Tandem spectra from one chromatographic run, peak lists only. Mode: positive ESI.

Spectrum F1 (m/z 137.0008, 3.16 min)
77.987 32
86.003 15
86.993 89
87.995 13
95.008 99
95.997 100
97.001 13
104.013 29
116.005 12
125.009 9

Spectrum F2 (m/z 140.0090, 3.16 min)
78.992 25
80.990 18
96.953 11
97.007 100
99.002 69
124.961 18
134.909 9

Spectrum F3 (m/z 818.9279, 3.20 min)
187.149 13
277.128 16
286.134 74
289.142 17
295.138 22
341.128 13
410.205 22
419.211 100
419.712 46
420.214 11

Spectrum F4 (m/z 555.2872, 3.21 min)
187.146 7
203.143 8
289.141 100
290.140 14
307.157 6
311.076 6
399.091 19
470.262 15
470.754 6
479.268 18

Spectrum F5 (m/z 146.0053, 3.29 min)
86.082 16
86.991 24
91.954 15
95.010 100
104.016 59
113.018 15
116.011 16
124.927 20
124.990 31
134.921 20

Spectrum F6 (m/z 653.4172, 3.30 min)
95.086 44
109.101 51
121.100 46
161.130 30
217.197 41
219.139 75
437.342 54
455.354 100
456.360 34
473.366 49

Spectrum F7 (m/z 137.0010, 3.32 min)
74.016 4
77.990 16
86.003 18
86.992 52
95.009 100
95.998 59
97.001 5
104.014 31
116.006 14
125.013 11

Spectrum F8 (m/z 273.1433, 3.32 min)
79.020 28
90.948 33
97.010 21
106.994 25
141.015 51
157.012 60
166.999 46
185.007 92
194.990 100
213.004 45

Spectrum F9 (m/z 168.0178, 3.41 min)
92.994 22
100.000 48
101.002 21
101.999 70
108.016 100
109.007 44
110.010 14
111.004 20
138.019 42
138.991 19

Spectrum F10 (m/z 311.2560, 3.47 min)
74.930 28
76.928 54
107.088 17
152.946 22
154.940 61
170.956 37
172.955 78
188.967 28
190.964 100
250.969 65

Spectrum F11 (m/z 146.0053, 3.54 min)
86.988 24
87.993 22
88.966 25
90.949 46
95.010 98
95.998 46
104.016 100
107.993 32
116.008 50
134.916 35

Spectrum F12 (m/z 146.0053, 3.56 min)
86.086 29
86.994 66
90.930 23
95.010 100
95.061 34
97.005 38
99.004 28
104.012 66
116.006 61
134.919 55

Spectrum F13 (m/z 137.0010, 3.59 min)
77.988 27
86.004 36
86.992 62
95.009 100
95.999 71
97.003 11
104.013 48
105.005 8
116.004 7
125.011 13

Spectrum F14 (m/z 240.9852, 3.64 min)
84.959 100
102.969 31
120.980 15
134.978 23
138.990 15
152.990 15
162.973 27
170.998 10
180.984 17
184.979 11

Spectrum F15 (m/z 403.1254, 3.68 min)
265.110 8
283.121 17
301.133 100
302.135 13
319.143 12
325.116 7
343.125 35
344.128 5
361.136 88
362.139 16

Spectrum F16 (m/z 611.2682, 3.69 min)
283.122 7
301.133 56
302.136 7
319.145 7
343.125 44
361.137 100
362.139 16
403.131 54
404.134 9
421.141 16

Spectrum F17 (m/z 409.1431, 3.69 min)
143.011 10
143.979 3
157.027 5
159.008 35
305.146 4
331.131 7
349.143 100
350.146 14
351.140 3
409.141 3

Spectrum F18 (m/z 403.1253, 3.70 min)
265.112 4
283.120 15
301.133 100
302.135 15
319.142 14
325.113 10
343.125 42
344.124 7
361.138 85
362.139 13

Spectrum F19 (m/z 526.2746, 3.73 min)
162.053 6
176.070 10
358.182 16
388.189 12
416.225 16
476.242 41
477.238 7
494.253 19
495.259 6
526.282 100

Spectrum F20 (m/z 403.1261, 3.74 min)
83.050 13
227.070 18
283.125 26
301.134 95
319.146 10
325.120 11
343.122 55
344.129 9
361.136 100
362.147 13

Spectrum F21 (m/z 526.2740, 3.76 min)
160.077 36
162.056 37
343.160 22
346.190 40
359.187 24
416.219 24
434.232 24
476.243 100
494.259 55
495.269 25

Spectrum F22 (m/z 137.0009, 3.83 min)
86.003 26
86.993 100
90.002 7
92.947 7
94.982 7
95.009 97
95.997 65
104.016 35
108.015 12
116.007 12

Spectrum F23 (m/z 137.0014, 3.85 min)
77.986 29
86.000 22
86.992 84
90.003 10
95.009 85
95.977 13
95.998 100
103.984 11
104.013 50
125.017 10

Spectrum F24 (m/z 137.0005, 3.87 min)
76.997 13
77.987 10
86.001 19
86.993 67
87.086 8
87.999 14
95.009 100
95.032 10
95.999 75
104.015 55

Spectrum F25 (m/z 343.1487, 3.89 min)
91.058 2
95.017 3
105.034 2
145.066 3
162.071 3
185.059 2
241.084 2
255.102 32
276.127 2
343.153 100

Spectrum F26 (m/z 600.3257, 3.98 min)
236.107 17
252.104 12
262.122 25
288.137 14
352.173 13
366.186 12
496.244 15
514.260 100
515.259 37
582.330 25

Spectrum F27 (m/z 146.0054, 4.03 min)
76.997 16
86.004 25
86.993 70
94.993 15
95.009 100
95.995 67
104.012 23
116.002 16
117.968 13
129.994 16

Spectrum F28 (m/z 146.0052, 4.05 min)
71.930 17
86.006 34
87.986 19
90.951 31
95.007 48
95.997 23
104.013 100
107.992 22
110.958 20
116.006 24

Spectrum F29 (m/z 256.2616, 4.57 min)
79.053 10
101.951 8
129.070 9
137.026 8
139.927 10
153.978 8
175.982 9
189.991 8
216.998 9
256.264 100

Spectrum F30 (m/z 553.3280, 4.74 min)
79.021 46
119.049 12
163.112 20
175.112 100
176.116 15
213.091 29
269.154 86
270.155 14
325.218 79
326.221 13

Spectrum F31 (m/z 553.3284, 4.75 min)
79.021 61
175.112 93
223.065 42
225.042 100
269.155 54
285.010 36
299.062 68
325.216 58
355.071 63
371.102 37

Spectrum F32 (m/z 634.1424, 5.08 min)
72.037 52
106.034 50
140.067 53
232.995 100
284.329 63
354.218 82
355.199 50
408.084 59
557.396 65
591.289 58

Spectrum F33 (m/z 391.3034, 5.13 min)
79.020 10
95.014 3
120.047 2
131.088 2
141.116 1
149.024 1
159.119 1
176.119 1
282.275 1
391.307 100

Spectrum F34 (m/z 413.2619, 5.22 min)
81.043 6
109.100 5
119.084 7
189.016 17
256.970 6
295.331 8
301.140 100
302.142 12
353.243 5
361.045 5

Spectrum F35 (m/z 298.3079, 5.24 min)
138.937 7
138.988 18
168.010 6
181.057 7
192.955 7
212.191 8
219.213 8
233.904 7
238.863 7
298.309 100

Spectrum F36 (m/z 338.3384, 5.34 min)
83.050 53
95.085 75
107.088 41
121.099 100
135.117 46
137.934 50
138.136 44
303.308 51
304.309 63
321.315 86

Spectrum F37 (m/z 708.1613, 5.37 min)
225.050 62
227.041 100
288.023 62
301.050 54
306.020 61
362.033 62
436.080 45
619.651 45
645.426 46
706.658 53

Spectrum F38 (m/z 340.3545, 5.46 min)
71.050 1
71.071 1
88.075 14
102.093 1
221.122 1
230.017 1
272.288 1
284.292 4
303.154 1
340.357 100

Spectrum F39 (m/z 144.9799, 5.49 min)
98.949 5
121.968 100
131.962 24

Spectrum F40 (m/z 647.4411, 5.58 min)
311.070 1
423.199 3
424.198 1
517.315 2
535.328 11
536.329 3
647.451 100

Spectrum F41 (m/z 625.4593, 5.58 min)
133.065 21
153.054 19
161.061 39
163.075 34
179.069 20
181.050 76
207.067 38
209.082 18
235.059 35
253.070 100

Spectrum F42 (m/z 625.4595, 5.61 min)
133.067 12
161.060 40
163.075 36
181.050 61
181.088 13
207.065 24
209.080 15
235.061 21
253.072 100
254.074 16

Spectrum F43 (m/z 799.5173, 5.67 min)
163.112 13
175.113 100
269.155 41
281.155 35
325.217 40
337.218 61
375.197 13
425.176 27
431.261 18
487.324 29

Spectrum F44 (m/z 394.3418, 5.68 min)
106.064 3
133.087 2
134.096 100
135.100 9
210.140 1
250.157 3
251.167 5
252.168 2
322.255 13
323.258 19

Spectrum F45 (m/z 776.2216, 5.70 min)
73.047 29
91.058 32
167.057 27
223.064 35
225.044 54
285.010 52
299.063 100
355.072 78
359.032 33
371.104 51

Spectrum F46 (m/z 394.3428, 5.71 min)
134.097 100
135.099 21
169.073 6
188.999 8
212.090 5
251.168 6
252.170 6
273.017 5
322.222 5
322.255 8

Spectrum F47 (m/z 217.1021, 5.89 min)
79.021 7
80.948 40
94.905 9
104.051 10
105.918 10
106.046 13
162.935 11
193.928 15
212.971 8
217.104 100

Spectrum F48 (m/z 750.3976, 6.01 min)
387.204 3
487.185 3
653.318 3
693.353 10
694.355 6
695.355 4
709.384 100
710.385 38
711.383 38
712.386 6

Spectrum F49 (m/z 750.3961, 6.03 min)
331.148 4
487.179 2
653.326 3
693.350 12
694.351 4
695.354 5
709.383 100
710.388 38
711.384 32
712.385 3

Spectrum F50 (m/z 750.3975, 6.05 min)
331.148 3
387.211 3
487.185 3
693.354 14
694.360 5
695.354 6
709.386 100
710.390 35
711.385 32
712.382 3

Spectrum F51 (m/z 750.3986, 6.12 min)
333.066 3
487.189 3
653.326 2
677.317 3
693.353 12
694.357 2
695.357 4
709.382 100
710.386 33
711.388 22

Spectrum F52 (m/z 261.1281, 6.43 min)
79.022 63
124.944 44
154.950 52
155.958 72
156.960 84
170.997 100
184.936 51
189.002 63
194.015 60
228.894 45

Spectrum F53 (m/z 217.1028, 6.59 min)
92.905 12
116.974 8
129.066 13
135.929 11
141.933 18
144.986 7
149.017 11
189.065 9
214.028 15
217.105 100

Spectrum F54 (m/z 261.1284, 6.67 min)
92.951 13
107.045 8
124.935 12
154.948 36
156.961 22
170.997 30
172.956 9
212.017 9
228.895 10
261.131 100

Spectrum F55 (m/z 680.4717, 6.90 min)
327.082 22
383.145 36
439.207 64
495.272 88
496.275 30
551.337 51
607.400 64
608.402 18
663.464 100
664.465 40

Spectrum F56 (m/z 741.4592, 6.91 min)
327.079 21
383.143 52
439.207 63
495.270 97
496.274 25
551.334 55
607.396 80
608.397 25
663.460 100
664.468 35

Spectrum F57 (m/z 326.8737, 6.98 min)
90.978 100
117.965 12
130.159 13
141.922 11
158.967 26
169.053 17
173.878 12
191.033 16
210.890 38
238.891 25

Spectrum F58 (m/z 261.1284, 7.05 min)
132.962 7
152.951 8
154.949 21
156.964 18
170.997 22
176.002 7
180.993 7
189.004 10
194.011 12
261.130 100

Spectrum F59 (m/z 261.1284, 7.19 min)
79.017 58
110.959 48
152.949 67
154.946 53
170.996 100
172.076 50
194.015 48
200.939 68
228.892 54
245.155 63

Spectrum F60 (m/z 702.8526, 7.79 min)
90.977 39
158.965 42
226.952 100
227.958 3
294.944 7
362.929 27
363.928 2
430.917 18
498.908 4
566.896 2

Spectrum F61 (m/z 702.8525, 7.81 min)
90.976 39
158.964 45
226.952 100
227.955 2
294.940 9
362.925 36
363.925 2
430.913 22
498.902 4
566.889 3

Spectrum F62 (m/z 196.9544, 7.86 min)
108.956 26
119.932 38
124.938 16
134.957 72
150.953 35
152.967 100
155.949 17
155.972 22
168.961 15
178.947 16

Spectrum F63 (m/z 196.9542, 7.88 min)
104.955 18
120.944 26
134.957 100
142.958 20
150.949 27
152.969 53
155.949 19
156.948 24
194.080 14
196.953 14

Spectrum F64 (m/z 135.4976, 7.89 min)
72.938 43
77.988 41
86.003 26
86.995 65
90.947 89
95.009 62
95.997 100
104.015 66
108.957 44
126.970 22

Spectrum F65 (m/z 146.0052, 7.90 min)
70.959 29
71.928 29
86.003 30
86.990 48
90.947 87
95.009 100
104.015 94
116.910 30
134.920 42
136.918 29

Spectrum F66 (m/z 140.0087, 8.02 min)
78.995 12
90.988 5
97.008 100
99.004 26
101.993 6
106.990 15
110.009 12
119.015 12
124.966 9
124.998 6

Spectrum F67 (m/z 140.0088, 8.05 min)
78.996 34
80.992 11
88.991 7
97.008 100
99.004 74
101.993 23
108.971 14
117.019 7
124.965 10
125.973 11

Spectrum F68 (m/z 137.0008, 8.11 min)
77.987 18
78.993 6
86.003 17
86.992 89
95.009 100
95.998 90
97.005 15
104.014 58
108.012 7
116.005 9

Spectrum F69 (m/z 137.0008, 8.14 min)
76.994 5
77.988 16
86.003 24
86.993 80
95.009 76
95.999 100
97.005 8
104.014 44
116.006 23
125.011 7

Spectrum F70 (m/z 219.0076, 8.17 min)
97.006 21
99.000 5
134.960 13
140.997 16
143.926 9
143.984 44
158.954 22
159.007 100
200.999 7
219.009 18

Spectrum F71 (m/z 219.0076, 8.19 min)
78.996 8
97.008 9
99.004 14
125.973 7
140.996 12
143.983 47
157.011 15
158.954 24
159.007 100
219.006 15

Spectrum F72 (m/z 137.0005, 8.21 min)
71.008 11
77.988 32
86.004 45
86.993 88
95.009 100
96.000 99
97.006 14
104.013 52
116.007 14
125.010 16

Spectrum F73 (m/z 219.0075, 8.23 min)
97.008 6
99.003 11
125.975 10
134.957 11
140.997 14
143.928 9
143.984 66
158.953 17
159.007 100
219.010 19

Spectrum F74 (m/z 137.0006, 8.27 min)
77.986 13
86.003 10
86.993 60
95.009 57
95.998 100
104.014 25
116.007 27
116.042 9
118.993 9
125.010 9

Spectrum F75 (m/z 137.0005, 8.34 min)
77.987 44
86.004 22
86.992 55
95.009 100
96.000 82
97.006 12
104.014 67
108.012 15
116.008 15
125.004 14

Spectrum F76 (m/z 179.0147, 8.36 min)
101.002 25
110.008 15
134.958 13
140.010 70
142.975 26
143.984 8
152.965 9
159.007 100
160.007 6
174.983 14

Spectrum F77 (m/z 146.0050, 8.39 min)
71.928 33
86.992 74
90.949 56
95.010 100
95.999 48
104.015 92
106.978 32
108.959 31
116.909 41
134.920 96

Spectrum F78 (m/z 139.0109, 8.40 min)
78.995 33
79.985 6
88.984 6
97.007 100
97.997 9
99.002 6
104.959 23
108.990 7
115.019 8
118.016 11

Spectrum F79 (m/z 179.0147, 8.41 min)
97.008 45
99.003 20
101.002 53
120.949 18
134.956 25
140.011 77
141.007 15
142.976 59
152.966 22
159.006 100

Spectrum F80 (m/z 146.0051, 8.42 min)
88.968 81
90.946 96
95.012 100
95.997 60
100.945 30
104.012 33
108.960 95
116.912 62
134.921 47
135.923 44

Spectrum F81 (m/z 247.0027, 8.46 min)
125.001 18
140.996 17
143.014 39
143.985 27
159.007 100
168.917 16
168.992 24
171.905 23
186.926 28
187.003 39

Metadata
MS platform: Maxis II HD Bruker q-TOF
Run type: standard
Data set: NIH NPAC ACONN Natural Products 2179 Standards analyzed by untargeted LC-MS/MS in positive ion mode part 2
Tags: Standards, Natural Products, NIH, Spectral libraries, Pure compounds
